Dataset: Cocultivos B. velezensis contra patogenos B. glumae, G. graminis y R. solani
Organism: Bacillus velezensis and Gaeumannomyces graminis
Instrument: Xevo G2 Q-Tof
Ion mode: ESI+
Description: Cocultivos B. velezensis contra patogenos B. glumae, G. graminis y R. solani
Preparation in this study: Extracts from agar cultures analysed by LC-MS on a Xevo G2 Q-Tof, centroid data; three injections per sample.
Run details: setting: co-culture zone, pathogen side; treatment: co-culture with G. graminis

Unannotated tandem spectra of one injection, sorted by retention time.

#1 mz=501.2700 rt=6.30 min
vs (over 50%) | 501.2717
m (5 to 20%) | 156.0792, 165.9914, 179.0836, 261.2094, 305.1383, 396.2009
w (up to 5%) | 108.0914, 117.0767, 137.1049, 171.0682, 186.1342, 209.1272, 233.1135, 256.1323, 263.1173, 279.1339, 291.1398, 381.1704, 397.7914, 459.3429, 470.7505

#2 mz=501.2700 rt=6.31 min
vs (over 50%) | 501.2750
m (5 to 20%) | 112.0490, 142.0648, 201.1106, 248.0975, 375.6996, 381.1658, 425.7956
w (up to 5%) | 121.1009, 127.0347, 144.1019, 156.0793, 160.0763, 171.0692, 207.0744, 305.1455, 308.1372, 308.9184, 309.9315, 408.7811

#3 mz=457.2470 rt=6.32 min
vs (over 50%) | 457.2466
m (5 to 20%) | 100.0793, 130.0684, 138.0699, 153.0842, 176.0806, 179.8140, 261.1168, 269.1644, 280.1094, 288.0605, 309.1289, 324.3111, 352.1747, 387.8655
w (up to 5%) | 116.0527, 149.0198, 174.1022, 258.0931, 310.1432, 354.9799, 379.7651

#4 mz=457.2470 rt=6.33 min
vs (over 50%) | 457.2411
m (5 to 20%) | 81.0515, 95.0642, 97.0274, 173.0978, 219.9857, 227.0467, 232.1030, 233.0867, 263.0936, 263.1157, 264.1173, 269.0893, 274.0928, 281.1185, 313.1976, 316.1244, 318.1420, 337.1399, 351.3953, 353.1800, 358.8194

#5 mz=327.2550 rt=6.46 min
vs (over 50%) | 209.8782, 227.8872
m (5 to 20%) | 122.0128, 137.0122, 210.8822, 211.8829, 228.8939, 245.9047
w (up to 5%) | 178.1358

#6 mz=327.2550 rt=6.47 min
vs (over 50%) | 209.8769
s (20 to 50%) | 81.0727, 227.8902
m (5 to 20%) | 211.8746, 245.8958, 327.2580

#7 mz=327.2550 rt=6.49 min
vs (over 50%) | 209.8754, 227.8885
m (5 to 20%) | 119.0926, 131.0587, 157.0691, 169.0651, 210.8791, 211.8727, 211.8899, 212.8800, 229.8883, 245.8958, 263.9124, 327.2560
w (up to 5%) | 95.0906, 105.0445, 135.0001, 140.0555, 153.0095, 180.9295, 187.9122, 224.8909

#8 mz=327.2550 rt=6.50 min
vs (over 50%) | 209.8791, 227.8917
m (5 to 20%) | 192.8803, 204.9830, 207.8840, 209.9567, 210.8782, 211.8789, 228.8851, 269.1210
w (up to 5%) | 97.1007, 174.1231, 189.0490, 193.8745, 194.0936, 199.9321, 210.8648, 225.0132, 228.2219, 238.1300, 269.2596

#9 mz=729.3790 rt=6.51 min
vs (over 50%) | 497.2759
s (20 to 50%) | 729.3889
m (5 to 20%) | 237.0843, 244.1291, 255.0976, 256.0936, 273.0998, 307.1264, 409.2216, 466.4205, 479.2682, 498.2651, 498.2845, 498.2982, 563.3337, 642.3766, 721.8695, 727.4835
w (up to 5%) | 167.0359, 325.1249, 325.1423, 464.2575

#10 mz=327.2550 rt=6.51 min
vs (over 50%) | 209.8790, 227.8869
s (20 to 50%) | 210.8785
m (5 to 20%) | 115.0558, 245.9017, 327.2572
w (up to 5%) | 186.2275, 211.8492

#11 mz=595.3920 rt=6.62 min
vs (over 50%) | 595.3911
m (5 to 20%) | 509.2820
w (up to 5%) | 77.0436, 83.0143, 95.0832, 96.0578, 111.0449, 111.0577, 132.1105, 142.0627, 155.0705, 156.0836, 171.0644, 199.0972, 215.0890, 243.1235, 347.1627, 347.1811, 510.2786, 511.2937, 523.2950, 525.3002

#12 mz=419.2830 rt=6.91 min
vs (over 50%) | 91.0574, 419.2859
m (5 to 20%) | 92.0635, 184.9527, 293.1410, 333.1764
w (up to 5%) | 112.0482

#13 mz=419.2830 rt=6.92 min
vs (over 50%) | 91.0568, 419.2854
m (5 to 20%) | 171.0657, 184.9544
w (up to 5%) | 92.0609, 98.0374, 121.0125, 142.0646, 181.1037, 256.0224

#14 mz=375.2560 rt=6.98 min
vs (over 50%) | 375.2582
m (5 to 20%) | 98.0358, 127.0372, 206.0471, 249.1142, 250.1155
w (up to 5%) | 105.0762, 110.0609, 144.0968, 149.0287, 157.1014, 172.0522, 218.9315, 221.1291, 223.1551, 268.7350, 278.2441, 289.1407, 332.2000, 335.2415

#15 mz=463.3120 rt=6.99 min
vs (over 50%) | 463.3102
m (5 to 20%) | 71.0519, 91.0487, 95.0879, 105.0739, 119.0872, 143.0904, 146.1082, 169.1046, 211.1534, 337.1595, 407.7677
w (up to 5%) | 92.0588, 101.0654, 107.0901, 111.0460, 129.0733, 131.0885, 133.1061, 155.0895, 171.1220, 199.0978

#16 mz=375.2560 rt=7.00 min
vs (over 50%) | 375.2605
m (5 to 20%) | 95.0883, 127.0389, 159.1210, 163.0358, 249.1070
w (up to 5%) | 95.0543, 157.0657, 161.1074, 171.0868, 176.1324, 179.7834, 186.1055, 202.1220, 249.1295, 250.1113, 251.0773, 289.1681, 291.8389, 336.8741

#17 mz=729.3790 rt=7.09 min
vs (over 50%) | 497.2826, 729.3726
s (20 to 50%) | 255.0847, 409.2251, 498.2900, 641.3187
m (5 to 20%) | 89.0619, 155.1463, 167.0370, 167.0727, 273.1024, 499.2838, 623.7294
w (up to 5%) | 131.0515, 195.0709, 325.1210, 356.2935, 389.1155, 480.3558, 655.6930

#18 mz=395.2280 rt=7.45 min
vs (over 50%) | 395.2291
s (20 to 50%) | 119.0936, 177.1245
m (5 to 20%) | 79.0571, 81.0487, 121.0644, 191.1077, 215.9798, 283.2258
w (up to 5%) | 89.0614, 91.0589, 91.1093, 93.0697, 97.1000, 105.0435, 107.0909, 109.1036, 125.0925, 135.0436, 138.0690, 175.0741, 224.1508

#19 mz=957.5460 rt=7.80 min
vs (over 50%) | 957.5452
w (up to 5%) | 199.0975, 214.1222, 243.1226, 271.1544, 287.1495, 331.1790, 419.2275, 507.2838, 523.2835

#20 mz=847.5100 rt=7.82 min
vs (over 50%) | 105.0731
s (20 to 50%) | 251.1474
m (5 to 20%) | 89.0625, 106.0760, 131.0874, 133.0886, 225.1319, 252.1543, 329.1963
w (up to 5%) | 103.0568

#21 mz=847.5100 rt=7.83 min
vs (over 50%) | 105.0735
s (20 to 50%) | 251.1490
m (5 to 20%) | 89.0636, 106.0731, 131.0891, 133.0891, 225.1294, 252.1515, 253.1642, 329.1989
w (up to 5%) | 87.0470, 147.0839

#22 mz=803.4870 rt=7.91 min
vs (over 50%) | 105.0734
s (20 to 50%) | 89.0634, 225.1323, 251.1472
m (5 to 20%) | 106.0772, 121.0681, 133.0906, 269.1601, 329.1962
w (up to 5%) | 103.0601, 131.0919, 253.1634

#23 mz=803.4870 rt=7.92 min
vs (over 50%) | 105.0733
s (20 to 50%) | 251.1486
m (5 to 20%) | 89.0636, 106.0741, 121.0683, 131.0901, 133.0888, 225.1329, 226.1344
w (up to 5%) | 147.0848, 269.1606

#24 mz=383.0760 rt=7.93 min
vs (over 50%) | 88.0249, 116.0565
m (5 to 20%) | 59.9932, 91.0685, 109.0682, 117.0542, 134.0030, 140.1477, 148.0282, 172.1201, 172.1407, 204.0909, 273.0684

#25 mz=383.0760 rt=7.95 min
vs (over 50%) | 88.0252, 116.0567
m (5 to 20%) | 59.9929, 117.0609, 140.1454, 148.0267, 172.1165, 204.0937, 210.9584
w (up to 5%) | 98.0989, 118.0525, 236.0391, 267.0221

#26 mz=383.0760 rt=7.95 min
vs (over 50%) | 88.0249, 116.0552
m (5 to 20%) | 59.9948, 90.0178, 117.0571, 140.1454, 172.1213, 177.9781, 204.0922, 210.9571
w (up to 5%) | 162.0401, 212.9508, 228.9702, 327.9841

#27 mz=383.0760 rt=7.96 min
vs (over 50%) | 88.0244, 116.0566
m (5 to 20%) | 59.9938, 117.0608, 148.0311, 172.1186, 177.9847
w (up to 5%) | 140.1469

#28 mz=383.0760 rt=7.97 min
vs (over 50%) | 88.0252, 116.0555
m (5 to 20%) | 59.9938, 140.1479, 148.0360, 162.0398, 172.1181, 173.1145, 178.9782, 204.0975, 210.9612, 236.0448
w (up to 5%) | 234.0424

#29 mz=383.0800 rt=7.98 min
vs (over 50%) | 88.0253, 116.0577
s (20 to 50%) | 117.0579
m (5 to 20%) | 59.9947, 90.0224, 98.1034, 117.9897, 118.0504, 124.0805, 140.1472, 142.0649, 148.0263, 172.1193, 177.9527, 177.9775, 204.0873, 210.9504, 212.9604, 267.0239
w (up to 5%) | 128.1087

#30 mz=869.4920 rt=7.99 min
vs (over 50%) | 869.4919
w (up to 5%) | 111.0443, 141.0589, 155.0705, 156.0783, 170.0975, 171.0642, 186.0903, 199.0982, 200.1041, 214.1208, 227.1322, 243.1269, 259.1190, 271.1604, 287.1505, 331.1809, 332.1841, 347.1763, 391.2021, 419.2309, 435.2289

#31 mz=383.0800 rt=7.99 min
vs (over 50%) | 88.0253, 116.0554
s (20 to 50%) | 172.1173
m (5 to 20%) | 93.0751, 107.0909, 116.1546, 117.0546, 140.1466, 148.0273, 174.1169, 179.9954, 204.0934, 210.9602, 228.9688, 287.0226
w (up to 5%) | 90.0210, 95.0929, 150.9775, 176.9704, 177.9779, 206.0779, 234.0480

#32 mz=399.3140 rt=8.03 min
vs (over 50%) | 399.3146
s (20 to 50%) | 129.0211
m (5 to 20%) | 111.0093, 116.0545, 139.0069
w (up to 5%) | 68.9990, 91.0546, 100.0784, 106.0785, 107.0851, 116.9764, 145.0229, 172.1218, 173.1234, 187.1184, 191.0164, 192.8696, 192.9269, 204.0931, 233.0816, 264.2805, 320.8861

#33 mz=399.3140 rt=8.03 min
vs (over 50%) | 399.3164
m (5 to 20%) | 100.0768, 111.0117, 129.0214, 139.0030
w (up to 5%) | 69.0011, 72.0489, 72.0849, 105.0781, 116.0559, 127.0407, 148.0220, 162.0410, 166.0808, 176.1494, 185.0852, 204.0914, 211.9538, 215.0688, 242.7296, 260.2287, 285.3352

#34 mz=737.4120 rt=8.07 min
vs (over 50%) | 737.4084
m (5 to 20%) | 199.0976, 287.1513
w (up to 5%) | 111.0443, 127.0392, 142.0636, 155.0702, 156.0784, 170.0941, 171.0672, 186.0893, 200.1038, 214.1198, 215.0926, 227.1287, 243.1251, 259.1202, 271.1548, 303.1454, 331.1764, 413.1941, 633.3534

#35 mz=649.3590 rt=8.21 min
vs (over 50%) | 649.3593
m (5 to 20%) | 111.0434, 127.0400, 156.0794, 199.0986, 215.0938
w (up to 5%) | 83.0142, 98.0375, 112.0518, 128.0430, 141.0570, 142.0632, 155.0711, 171.0649, 186.0903, 243.1266, 413.1897, 428.2199, 453.2298, 529.2618, 530.2734, 545.2965

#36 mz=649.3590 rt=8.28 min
vs (over 50%) | 649.3593
m (5 to 20%) | 111.0462, 127.0390, 156.0789, 199.1035
w (up to 5%) | 95.0478, 98.0377, 112.0505, 128.0406, 142.0632, 155.0768, 171.0599, 186.0902, 187.0971, 215.0960, 217.1122, 338.1665, 395.1977, 428.2105, 453.2263, 545.2952, 594.7357

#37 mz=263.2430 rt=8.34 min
vs (over 50%) | 67.0584, 81.0729, 91.0576, 95.0899, 105.0743
s (20 to 50%) | 77.0416, 79.0567, 93.0721, 109.1044
m (5 to 20%) | 65.0416, 82.0757, 83.0868, 96.0884, 103.0578, 107.0892, 119.0876, 121.1056, 133.1080, 192.0896
w (up to 5%) | 85.1016, 92.0625, 120.1054

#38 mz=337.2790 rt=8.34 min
vs (over 50%) | 81.0728, 95.0896
s (20 to 50%) | 79.0586, 91.0582, 93.0736
m (5 to 20%) | 67.0572, 77.0413, 83.0872, 96.0930, 105.0730, 107.0916, 108.0941, 109.1028, 119.0845, 121.1053, 123.1164, 133.1093
w (up to 5%) | 85.0735, 97.1045, 106.0758, 119.0964, 276.8988

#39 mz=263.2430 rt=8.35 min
vs (over 50%) | 81.0732, 95.0893
s (20 to 50%) | 67.0557, 77.0408, 79.0576, 91.0580, 93.0748, 105.0730, 109.1046
m (5 to 20%) | 65.0400, 80.0602, 92.0605, 96.0902, 97.0703, 99.0848, 107.0891, 114.1046, 119.0836, 121.1062, 149.1377, 162.8339
w (up to 5%) | 82.0753

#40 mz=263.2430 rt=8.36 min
vs (over 50%) | 81.0723, 91.0581, 95.0881
s (20 to 50%) | 67.0574, 77.0410, 79.0561, 93.0740, 105.0743, 107.0885
m (5 to 20%) | 83.0489, 92.0522, 92.0601, 96.0875, 97.0675, 109.1030, 119.0908, 121.0994, 121.1096, 123.1238, 133.1066, 159.1126
w (up to 5%) | 107.0467

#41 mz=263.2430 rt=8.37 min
vs (over 50%) | 81.0729, 91.0577, 93.0705, 95.0875
s (20 to 50%) | 67.0584, 77.0408, 79.0578, 105.0716, 109.1052
m (5 to 20%) | 65.0432, 83.0886, 94.0777, 96.0909, 97.0663, 106.0790, 107.0883, 119.0914, 133.1081, 161.1430, 248.0551
w (up to 5%) | 148.0998, 151.9857

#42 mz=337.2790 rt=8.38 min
vs (over 50%) | 95.0892
s (20 to 50%) | 79.0576, 81.0719, 86.0667, 91.0566, 93.0744, 96.0938, 105.0721
m (5 to 20%) | 67.0573, 77.0407, 77.9303, 81.0658, 92.0592, 94.0685, 94.0748, 100.0738, 109.0979, 109.1093, 134.1086, 137.1373, 238.9173, 245.2414

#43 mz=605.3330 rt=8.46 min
vs (over 50%) | 605.3325
m (5 to 20%) | 112.0509, 142.0637, 367.1743, 413.1969, 428.2189, 501.2689
w (up to 5%) | 83.0160, 110.1021, 111.0405, 155.0741, 171.0679, 199.0960, 395.2004, 409.1967, 414.2035, 429.2307, 439.2343, 485.2214, 486.2258, 500.2551, 502.2723

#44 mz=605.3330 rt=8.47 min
vs (over 50%) | 605.3304
m (5 to 20%) | 142.0634, 155.0730, 171.0712, 395.2084, 409.2045, 413.1911, 485.2321, 500.2700, 501.2703
w (up to 5%) | 83.0124, 109.1071, 112.0509, 171.0608, 173.0852, 173.1289, 199.0965, 337.1641, 367.1811, 410.2047, 428.2133, 499.2597

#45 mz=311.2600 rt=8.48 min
vs (over 50%) | 135.0476, 161.1009
s (20 to 50%) | 105.0769, 146.0770
m (5 to 20%) | 77.0430, 91.0571, 107.0526, 118.0797, 119.0809, 162.1073, 228.8903
w (up to 5%) | 136.0520, 209.8823

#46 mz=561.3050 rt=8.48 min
vs (over 50%) | 561.3069
s (20 to 50%) | 413.1931, 428.2206
m (5 to 20%) | 337.1653, 365.1753, 367.1742, 368.1834, 414.1931, 429.2198, 456.2359, 457.2430, 550.9152
w (up to 5%) | 272.9282, 287.1300, 366.1846, 388.8429, 395.2012, 441.2105, 455.8857, 521.3394, 535.2847

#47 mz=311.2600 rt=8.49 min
vs (over 50%) | 135.0474, 161.1020
s (20 to 50%) | 77.0400
m (5 to 20%) | 92.0307, 105.0754, 106.0814, 118.0781, 126.1327, 134.1119, 136.0532, 146.0800, 162.0984, 204.0937, 211.8748, 228.8843
w (up to 5%) | 96.0930, 117.0715, 131.1012, 133.1114, 145.1024

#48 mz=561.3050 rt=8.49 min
vs (over 50%) | 428.2128, 561.3068
s (20 to 50%) | 413.1942
m (5 to 20%) | 127.0395, 337.1681, 338.1678, 365.1803, 395.1992, 414.1997, 429.2171, 441.2070, 456.2322, 457.2407
w (up to 5%) | 98.0380, 182.1061, 258.1300, 337.3858, 367.1901, 430.2245, 442.2118, 458.2421, 509.7347

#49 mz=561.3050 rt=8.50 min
vs (over 50%) | 561.3065
s (20 to 50%) | 413.1911, 428.2160
m (5 to 20%) | 337.1644, 365.1753, 367.1736, 414.2012, 429.2227, 441.2128, 456.2262, 457.2460
w (up to 5%) | 111.0500, 117.0749, 243.0773, 292.2643, 352.1742, 368.1739, 373.1952, 395.2011, 413.2843, 429.2841, 430.2274

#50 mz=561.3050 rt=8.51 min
vs (over 50%) | 561.3052
s (20 to 50%) | 413.1970, 428.2170
m (5 to 20%) | 127.0389, 337.1613, 365.1812, 367.1572, 429.2336, 441.2147, 442.2882, 456.2328, 457.2455
w (up to 5%) | 68.0266, 338.1669, 340.1477, 353.1714, 367.1741, 367.1884, 368.1749, 414.1836, 425.1234, 442.2048

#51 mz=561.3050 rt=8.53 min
vs (over 50%) | 561.3066
s (20 to 50%) | 413.1953, 428.2161
m (5 to 20%) | 127.0373, 238.0835, 365.1773, 367.1747, 368.1667, 415.2085, 429.2274, 441.2084, 457.2188, 457.2396
w (up to 5%) | 129.0574, 240.2802, 244.9377, 337.1595, 366.1833, 376.0642, 397.2179, 442.2440, 456.2372

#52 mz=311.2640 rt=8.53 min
vs (over 50%) | 135.0476, 161.1007
s (20 to 50%) | 107.0530
m (5 to 20%) | 91.0580, 92.0266, 92.0639, 118.0811, 131.0885, 133.1048, 146.0775, 209.8776, 210.8811, 228.8850
w (up to 5%) | 77.0415, 93.0402, 227.8840

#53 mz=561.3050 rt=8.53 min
vs (over 50%) | 428.2159, 441.2086, 561.3078
s (20 to 50%) | 337.1434, 337.1651, 413.1919, 414.2001, 429.2211
m (5 to 20%) | 125.1034, 127.0384, 229.1573, 365.1808, 367.1729, 368.1664, 379.1845, 413.2993, 425.0988, 456.2279, 456.2546, 551.9545
w (up to 5%) | 180.0493, 194.0689

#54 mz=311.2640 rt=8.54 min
vs (over 50%) | 135.0462, 161.0993
s (20 to 50%) | 146.0775
m (5 to 20%) | 77.0419, 79.0608, 91.0581, 92.0272, 105.0741, 107.0531, 118.0820, 119.0880, 133.1063, 136.0519, 162.1035, 228.8914, 237.1437
w (up to 5%) | 86.0589, 109.0778

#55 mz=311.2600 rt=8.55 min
vs (over 50%) | 135.0468, 161.0996
s (20 to 50%) | 146.0759
m (5 to 20%) | 77.0418, 79.0574, 92.0260, 105.0743, 129.0820, 133.0961, 162.1061, 210.8727, 211.8692
w (up to 5%) | 93.0740, 118.0800, 131.0899, 133.1081, 177.0569, 245.9013

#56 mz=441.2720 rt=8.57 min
vs (over 50%) | 173.0267, 282.1274, 400.8146
s (20 to 50%) | 117.0791, 147.0038, 171.0078, 198.0548, 200.0454, 201.1376, 203.0039, 227.1444, 261.1631, 276.8990, 309.7407, 315.0841, 323.1475, 327.1467, 330.8162, 336.8433, 337.2167, 381.2723, 426.2831

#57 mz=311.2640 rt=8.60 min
vs (over 50%) | 135.0481, 161.0996
s (20 to 50%) | 136.0496
m (5 to 20%) | 77.0421, 91.0599, 93.0710, 105.0730, 106.0791, 107.0513, 118.0831, 125.0619, 146.0674, 146.0813, 162.0992, 177.0646, 212.9055, 255.1350

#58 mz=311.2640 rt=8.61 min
vs (over 50%) | 135.0485, 161.1007
s (20 to 50%) | 77.0401
m (5 to 20%) | 91.0572, 92.0291, 105.0746, 117.0745, 118.0814, 133.1038, 136.0470, 146.0706, 162.1047, 210.8781, 211.8746
w (up to 5%) | 79.0586, 103.0633, 107.0499, 109.0613, 147.0834

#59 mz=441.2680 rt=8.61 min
vs (over 50%) | 105.0728, 109.1044, 139.1106
s (20 to 50%) | 88.0761, 97.0713, 107.0494, 111.0883, 131.9975, 143.0215, 210.0911, 215.0705, 244.1302, 245.1372, 260.0898, 353.1589, 366.9429, 372.1846, 385.3056, 396.3867

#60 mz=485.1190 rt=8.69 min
vs (over 50%) | 485.1176
m (5 to 20%) | 219.1813
w (up to 5%) | 91.0585, 97.0105, 110.1045, 129.0711, 140.9897, 145.0592, 157.1100, 159.0891, 203.1494, 204.0677, 256.1412, 260.1275, 265.0674, 269.1949, 282.1602, 321.1406, 363.1896, 401.6627, 416.8354, 443.3311
